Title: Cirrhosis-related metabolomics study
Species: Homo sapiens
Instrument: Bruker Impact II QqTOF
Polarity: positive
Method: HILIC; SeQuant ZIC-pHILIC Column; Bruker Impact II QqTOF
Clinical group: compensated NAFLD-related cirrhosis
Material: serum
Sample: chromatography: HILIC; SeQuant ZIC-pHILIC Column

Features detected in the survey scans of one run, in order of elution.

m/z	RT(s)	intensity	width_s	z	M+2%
147.118	1170	3.5e2	2	-	-
246.213	1171	9.5e2	53	-	-
311.207	1173	6.6e2	28	-	-
175.033	1174	6.3e2	3	-	-
217.044	1174	4.1e2	2	-	-
125.076	1175	4.4e2	5	-	-
175.034	1176	6.7e2	2	-	-
315.239	1177	6.7e2	15	-	-
140.074	1178	1.1e3	27	-	-
132.107	1179	4.8e2	5	-	-
159.002	1180	5.0e2	3	-	-
82.030	1183	1.0e3	19	-	-
175.125	1183	5.2e2	11	-	-
159.002	1183	5.3e2	7	-	-
329.218	1185	4.8e2	8	-	-
116.075	1187	4.8e2	5	-	-
175.033	1191	6.4e2	9	-	-
155.980	1191	1.1e3	20	-	-
132.107	1191	4.5e2	4	-	-
217.044	1193	5.5e2	8	-	-
175.125	1194	7.5e2	7	-	-
246.211	1197	7.2e2	5	-	-
125.075	1198	5.3e2	6	-	-
86.100	1199	4.2e2	5	-	-
177.013	1201	5.7e2	3	-	-
163.024	1202	6.7e2	13	-	-
175.125	1204	5.4e2	10	-	-
125.076	1209	3.9e2	4	-	-
73.068	1210	6.1e2	6	-	-
246.212	1211	7.6e2	12	-	-
128.075	1212	6.4e2	5	-	-
125.076	1212	5.3e2	2	-	-
175.033	1213	7.3e2	8	-	-
175.125	1214	4.3e2	4	-	-
116.991	1214	4.8e2	3	-	-
159.003	1215	6.9e2	4	-	-
311.208	1216	8.6e2	35	-	-
246.213	1218	6.8e2	14	-	-
311.210	1220	6.6e2	3	-	-
132.106	1221	5.1e2	5	-	-
